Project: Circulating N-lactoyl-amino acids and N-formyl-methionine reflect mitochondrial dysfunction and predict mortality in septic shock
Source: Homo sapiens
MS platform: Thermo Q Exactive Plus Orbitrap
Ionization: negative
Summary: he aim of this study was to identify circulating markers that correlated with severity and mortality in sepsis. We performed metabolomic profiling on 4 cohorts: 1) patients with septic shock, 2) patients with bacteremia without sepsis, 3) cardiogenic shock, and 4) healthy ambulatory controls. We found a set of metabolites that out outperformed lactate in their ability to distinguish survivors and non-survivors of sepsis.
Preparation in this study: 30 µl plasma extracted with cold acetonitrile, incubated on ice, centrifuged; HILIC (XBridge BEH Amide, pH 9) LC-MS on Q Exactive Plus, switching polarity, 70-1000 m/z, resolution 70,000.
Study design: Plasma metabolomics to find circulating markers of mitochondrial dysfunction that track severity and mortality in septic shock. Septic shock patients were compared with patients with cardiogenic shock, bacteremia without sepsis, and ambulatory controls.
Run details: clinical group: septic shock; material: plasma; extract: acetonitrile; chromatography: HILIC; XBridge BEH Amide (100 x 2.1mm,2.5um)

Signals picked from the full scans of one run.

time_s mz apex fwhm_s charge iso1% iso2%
192 158.871 5.6e4 9 - - -
192 104.026 5.4e4 6 - - -
192 244.059 4.9e4 11 - - -
193 85.030 8.3e5 12 - - -
193 108.902 6.7e5 13 - - -
193 280.037 5.5e5 8 - - -
193 154.881 5.0e5 9 - - -
193 255.135 3.2e5 13 1 15 -
193 92.026 3.2e5 12 - - -
193 284.775 3.1e5 11 - - -
193 135.895 3.1e5 15 - - -
193 349.669 2.8e5 9 - - -
193 367.156 2.7e5 6 2 36 -
193 136.028 2.6e5 9 - - -
193 281.020 1.9e5 8 - - -
193 226.997 1.8e5 13 - - -
193 282.033 1.7e5 9 - - -
193 302.899 1.6e5 8 - - -
193 226.816 1.4e5 9 - - -
193 699.342 1.4e5 8 - - -
193 159.030 1.3e5 28 - - -
193 320.164 1.3e5 6 - - -
193 443.075 1.1e5 6 - - -
193 228.966 1.0e5 5 - - -
193 368.154 1.0e5 5 - - -
193 342.025 9.7e4 5 - - -
193 245.139 9.7e4 9 - - -
193 228.813 8.9e4 9 - - -
193 230.964 7.2e4 6 - - -
193 140.035 7.0e4 11 - - -
193 82.030 6.8e4 11 - - -
193 254.943 6.6e4 6 - - -
193 402.689 6.5e4 8 - - -
193 300.749 5.8e4 8 - - -
193 306.893 4.9e4 6 - - -
193 171.831 4.7e4 14 - - -
193 374.082 4.3e4 7 - - -
193 228.993 4.2e4 6 - - -
194 136.892 8.3e5 15 - - -
194 353.161 5.9e5 12 1 18 -
194 98.967 5.7e5 9 - - -
194 210.842 4.9e5 9 - - -
194 266.804 4.2e5 11 - - -
194 110.899 3.8e5 14 - - -
194 110.025 3.0e5 8 - - -
194 144.045 2.9e5 8 - - -
194 453.177 2.7e5 9 1 24 -
194 286.772 2.3e5 9 - - -
194 333.171 2.0e5 11 - - -
194 371.105 1.7e5 14 - - -
194 281.023 1.6e5 7 - - -
194 168.857 1.5e5 11 - - -
194 224.819 1.4e5 7 - - -
194 324.762 1.2e5 9 - - -
194 484.283 1.2e5 7 - - -
194 152.035 1.1e5 8 - - -
194 169.834 1.1e5 12 - - -
194 201.026 9.1e4 11 - - -
194 249.088 9.0e4 12 - - -
194 111.009 8.3e4 15 - - -
194 167.837 7.8e4 13 - - -
194 197.032 7.8e4 9 - - -
194 311.077 7.3e4 11 - - -
194 617.217 7.1e4 11 - - -
194 70.261 7.1e4 7 - - -
194 281.115 6.9e4 7 - - -
194 373.101 6.9e4 12 - - -
194 444.674 6.8e4 7 - - -
194 158.847 6.2e4 12 - - -
194 229.038 5.4e4 11 - - -
194 303.048 4.6e4 9 - - -
194 245.025 4.4e4 8 - - -
194 142.998 4.2e4 18 - - -
194 323.077 4.0e4 18 - - -
195 294.993 7.8e5 9 - - -
195 268.801 7.5e5 9 - - -
195 149.045 6.6e5 11 - - -
195 270.798 5.1e5 9 - - -
195 208.845 3.8e5 9 - - -
195 212.839 2.5e5 11 - - -
195 257.078 2.4e5 9 - - -
195 222.077 2.3e5 12 - - -
195 219.037 2.2e5 12 - - -
195 147.030 2.1e5 12 - - -
195 328.756 2.1e5 8 - - -
195 293.997 2.0e5 9 - - -
195 282.778 1.7e5 8 - - -
195 182.032 1.6e5 13 - - -
195 465.249 1.6e5 13 1 33 -
195 186.041 1.6e5 9 - - -
195 173.057 1.5e5 12 - - -
195 132.900 1.5e5 15 - - -
195 389.137 1.4e5 11 - - -
195 279.196 1.4e5 3 - - -
195 342.734 1.3e5 9 - - -
195 476.182 1.2e5 9 - - -
195 219.024 1.2e5 9 - - -
195 292.071 1.2e5 9 - - -
195 383.013 1.1e5 6 - - -
195 258.992 1.1e5 13 - - -
195 123.902 9.9e4 12 - - -
195 278.885 9.8e4 8 - - -
195 175.025 9.0e4 11 - - -
195 315.164 8.5e4 8 - - -
195 273.057 8.5e4 8 - - -
195 330.754 7.8e4 9 - - -
195 112.896 7.7e4 9 - - -
195 191.027 7.6e4 12 - - -
195 200.986 7.4e4 13 - - -
195 129.024 7.0e4 13 - - -
195 134.047 6.9e4 15 - - -
195 342.078 6.7e4 13 - - -
195 135.971 6.3e4 23 - - -
195 443.146 6.2e4 11 - - -
195 460.648 6.2e4 7 - - -
195 151.022 6.1e4 6 - - -
195 340.736 5.7e4 7 - - -
195 327.067 5.6e4 11 - - -
195 252.979 5.5e4 14 - - -
195 257.043 5.3e4 8 - - -
195 162.023 5.3e4 9 - - -
195 224.002 5.0e4 12 - - -
195 303.067 4.8e4 9 - - -
195 267.992 3.9e4 11 - - -
195 94.005 3.2e4 44 - - -
197 419.111 8.5e5 8 1 22 32
197 71.014 5.8e5 12 - - -
197 113.049 4.1e5 9 - - -
197 161.009 3.4e5 15 - - -
197 265.060 3.0e5 11 - - -
197 440.138 2.9e5 9 1 20 26
197 261.087 2.8e5 7 - - -
197 217.027 2.7e5 9 - - -
197 137.036 2.7e5 24 - - -
197 267.135 2.4e5 11 - - -
197 174.964 2.4e5 11 - - -
197 326.759 2.0e5 9 - - -
197 145.014 2.0e5 12 - - -
197 158.939 1.8e5 14 - - -
197 257.151 1.7e5 12 - - -
197 211.061 1.6e5 7 - - -
197 272.795 1.5e5 9 - - -
197 175.001 1.5e5 11 - - -
197 214.028 1.4e5 8 - - -
197 271.041 1.2e5 12 - - -
197 526.248 1.1e5 8 - - -
197 243.027 1.1e5 8 - - -
197 300.067 1.1e5 12 - - -
197 291.075 1.1e5 7 - - -
197 386.716 1.1e5 9 - - -
197 301.051 1.1e5 12 - - -
197 215.033 1.1e5 9 - - -
197 384.718 1.1e5 8 - - -
197 313.120 1.0e5 9 - - -
197 433.236 8.4e4 12 - - -
197 134.061 8.3e4 8 - - -
197 238.108 8.2e4 12 - - -
197 302.065 8.0e4 11 - - -
197 288.769 7.9e4 9 - - -
197 241.030 7.2e4 9 - - -
197 110.036 6.9e4 13 - - -
197 277.033 6.9e4 9 - - -
197 400.692 6.6e4 11 - - -
197 388.712 6.5e4 7 - - -
197 214.836 6.4e4 8 - - -
197 442.677 6.4e4 8 - - -
197 410.058 6.3e4 9 - - -
197 134.897 6.3e4 17 - - -
197 273.038 6.3e4 9 - - -
197 239.093 6.3e4 13 - - -
197 277.096 6.2e4 9 - - -
197 264.018 5.9e4 9 - - -
197 279.160 5.7e4 7 - - -
197 196.048 5.7e4 9 - - -
197 297.064 5.5e4 6 - - -
197 291.084 5.4e4 8 - - -
197 122.036 5.2e4 12 - - -
197 381.119 5.0e4 13 - - -
197 173.968 4.9e4 8 - - -
197 192.088 4.7e4 8 - - -
197 140.046 4.6e4 27 - - -
197 458.651 4.5e4 6 - - -
197 265.069 4.2e4 8 - - -
197 361.151 4.0e4 7 - - -
197 87.020 4.0e4 11 - - -
197 175.097 4.0e4 8 - - -
198 164.839 4.8e5 13 - - -
198 197.046 3.0e5 14 - - -
198 135.045 2.5e5 9 - - -
198 163.040 2.2e5 11 - - -
198 447.093 1.9e5 13 1 25 -
198 149.025 1.8e5 8 - - -
198 193.035 1.7e5 12 - - -
198 188.093 1.7e5 12 - - -
198 329.153 1.3e5 9 - - -
198 343.995 1.3e5 13 - - -
198 398.104 1.1e5 12 - - -
198 495.296 1.0e5 20 - - -
198 344.730 9.0e4 9 - - -
198 172.098 8.7e4 11 - - -
198 184.005 8.1e4 8 - - -
198 112.012 7.7e4 8 - - -
198 186.077 7.5e4 11 - - -
198 262.060 7.4e4 9 - - -
198 443.257 7.4e4 11 - - -
198 279.111 7.2e4 7 - - -
198 178.034 6.5e4 9 - - -
198 195.051 6.3e4 11 - - -
198 149.072 5.3e4 8 - - -
198 510.279 4.8e4 13 - - -
198 518.606 4.3e4 6 - - -
198 94.928 4.2e4 9 - - -
198 156.043 3.6e4 13 - - -
199 220.971 4.0e5 14 - - -
199 200.034 3.6e5 8 - - -
199 315.042 3.0e5 14 - - -
199 210.932 2.8e5 16 - - -
199 166.835 2.0e5 13 - - -
199 214.996 1.7e5 14 - - -
199 275.036 1.6e5 13 - - -
199 222.968 1.6e5 14 - - -
199 166.984 1.1e5 14 - - -
199 202.032 1.1e5 7 - - -
199 250.982 7.8e4 11 - - -
199 225.065 6.7e4 7 - - -
199 186.002 6.5e4 7 - - -
199 129.092 6.2e4 18 - - -
199 159.845 6.1e4 13 - - -
199 221.970 4.6e4 5 - - -
199 167.021 4.5e4 9 - - -
199 277.978 4.1e4 7 - - -
199 457.236 4.0e4 7 - - -
200 208.935 7.4e5 12 - - -
200 162.839 6.9e5 28 - - -
200 252.942 4.7e5 27 - - -
200 276.978 2.1e5 12 - - -
200 234.931 1.1e5 26 - - -
200 277.089 1.0e5 9 - - -
200 253.942 8.5e4 38 - - -
200 209.934 7.0e4 11 - - -
200 311.912 5.4e4 10 - - -
200 196.986 3.8e4 7 - - -
200 107.050 3.4e4 18 - - -
201 330.919 5.5e5 15 - - -
201 332.916 2.5e5 16 1 16 -
201 312.908 2.3e5 18 1 26 42
201 254.939 1.7e5 27 - - -
201 329.923 1.2e5 16 - - -
201 509.275 1.1e5 19 - - -
201 251.945 1.0e5 27 - - -
201 172.958 7.1e4 34 - - -
201 134.037 4.6e4 7 - - -
201 236.928 3.5e4 20 - - -
202 258.921 2.5e5 27 - - -
202 346.092 2.0e5 10 - - -
202 310.116 1.7e5 8 - - -
202 367.055 1.0e5 8 - - -
202 286.912 6.5e4 11 - - -
202 348.089 6.4e4 8 - - -
202 216.993 5.8e4 16 - - -
202 257.925 5.0e4 23 - - -
202 259.921 4.7e4 20 - - -
202 369.052 3.2e4 7 - - -
204 253.019 9.6e4 15 - - -
204 276.055 6.9e4 11 - - -
204 385.028 5.5e4 9 - - -
205 245.078 4.1e5 9 1 9 -
205 305.099 6.0e4 9 - - -
205 232.925 4.8e4 21 - - -
206 185.022 3.8e5 16 1 6 36
206 162.042 8.3e4 11 - - -
207 157.037 7.8e5 9 1 5 -
207 583.256 4.9e4 9 - - -
209 276.932 1.0e5 23 - - -
209 114.031 7.6e4 10 - - -
209 193.013 6.3e4 9 - - -
209 97.005 4.4e4 9 - - -
209 135.012 3.3e4 9 - - -
210 248.023 7.4e4 11 - - -
210 99.926 5.6e4 26 - - -
211 160.842 7.7e5 29 - - -
211 164.836 1.8e5 29 - - -
212 619.289 3.9e5 6 1 31 10
212 599.321 8.2e4 7 - - -
212 411.108 7.4e4 9 - - -
214 215.015 4.8e5 9 1 7 35
214 199.954 9.6e4 26 - - -
214 151.040 9.1e4 30 - - -
214 597.305 8.5e4 5 - - -
214 200.951 5.7e4 23 - - -
215 595.289 2.6e5 5 1 30 -
215 526.248 1.4e5 10 1 32 -
215 332.077 7.4e4 9 - - -
215 529.192 5.1e4 7 - - -
215 278.055 3.9e4 6 - - -
215 838.671 3.7e4 11 - - -
215 118.059 3.3e4 16 - - -
216 198.954 8.1e5 26 - - -
216 180.053 2.7e5 9 - - -
216 77.016 2.4e5 7 - - -
216 479.229 7.1e4 5 - - -
216 138.988 4.1e4 15 - - -
217 262.620 3.3e5 9 - - -
217 220.062 1.6e5 6 - - -
217 82.203 4.3e4 6 - - -
217 204.030 3.8e4 5 - - -
218 116.035 6.7e5 7 - - -
218 218.990 1.3e5 10 - - -
218 135.020 7.0e4 15 - - -
218 279.112 6.3e4 6 - - -
218 267.035 5.1e4 13 - - -
218 280.993 5.1e4 7 - - -
218 282.991 4.7e4 5 - - -
220 88.004 5.3e5 7 - - -
220 333.171 2.3e5 7 - - -
220 127.051 1.8e5 7 - - -
220 197.958 1.7e5 28 - - -
220 252.088 1.2e5 6 - - -
220 350.088 9.6e4 7 - - -
220 290.776 8.2e4 17 - - -
220 217.062 8.1e4 5 - - -
220 282.252 6.2e4 17 - - -
220 476.182 5.9e4 10 - - -
220 694.666 5.2e4 12 - - -
220 318.968 4.1e4 5 - - -
221 106.059 9.1e5 7 - - -
221 89.970 3.1e5 22 - - -
221 112.015 1.9e5 13 - - -
221 123.949 1.3e5 26 - - -
221 201.035 1.2e5 15 - - -
221 611.380 1.2e5 7 1 33 -
221 106.923 9.0e4 29 - - -
221 138.056 8.3e4 6 - - -
221 134.013 7.8e4 7 - - -
221 335.102 7.6e4 7 - - -
221 284.267 7.0e4 23 - - -
221 134.865 6.6e4 49 - - -
221 330.481 6.2e4 17 - - -
221 840.003 6.1e4 6 - - -
221 94.972 6.1e4 21 - - -
221 196.843 5.2e4 12 - - -
221 695.998 4.8e4 7 - - -
221 317.225 3.9e4 6 - - -
221 319.241 3.9e4 8 - - -
222 70.946 9.0e5 26 - - -
222 140.976 5.1e5 26 1 17 104
222 87.973 4.0e5 27 - - -
222 195.976 2.6e5 21 - - -
222 288.778 2.6e5 16 - - -
222 245.093 2.4e5 5 - - -
222 74.940 2.1e5 22 - - -
222 219.114 2.1e5 4 - - -
222 193.979 1.9e5 23 - - -
222 123.048 1.6e5 12 - - -
222 125.946 1.4e5 17 - - -
222 197.973 1.2e5 22 - - -
222 125.036 1.1e5 12 - - -
222 108.920 8.6e4 22 - - -
222 171.066 7.5e4 19 - - -
222 499.655 6.5e4 6 - - -
222 138.020 6.4e4 23 - - -
222 157.062 6.2e4 14 - - -
222 301.983 5.7e4 16 - - -
222 133.061 5.7e4 8 - - -
222 329.483 5.3e4 17 - - -
222 784.336 5.1e4 5 - - -
222 248.980 4.6e4 11 - - -
222 944.012 4.3e4 8 - - -
222 134.036 3.7e4 13 - - -
223 116.035 8.8e5 7 1 9 -
223 166.018 7.7e5 6 - - -
223 131.035 6.4e5 11 - - -
223 112.999 5.9e5 11 1 11 22
223 196.028 4.6e5 6 - - -
223 105.019 3.8e5 10 - - -
223 119.045 3.1e5 13 - - -
223 222.077 3.0e5 6 - - -
223 173.082 2.9e5 10 - - -
223 126.031 2.7e5 14 - - -
223 159.066 2.5e5 10 - - -
223 201.113 2.5e5 6 - - -
223 178.051 2.3e5 10 - - -
223 108.029 2.3e5 10 - - -
223 187.098 2.1e5 10 - - -
223 167.066 1.6e5 12 - - -
223 357.165 1.1e5 10 - - -
223 838.005 9.3e4 19 - - -
223 120.049 9.2e4 16 - - -
223 121.033 8.8e4 8 - - -
223 121.044 8.4e4 8 - - -
223 269.212 7.5e4 18 - - -
223 291.210 6.8e4 8 - - -
223 945.010 6.6e4 13 1 82 -
223 836.674 4.4e4 16 3 158 -
224 94.981 7.6e5 5 - - -
224 88.004 7.3e5 8 - - -
224 129.056 6.8e5 23 1 11 -
224 129.036 6.7e5 5 - - -
224 142.051 6.5e5 13 1 12 -
224 144.067 5.7e5 6 - - -
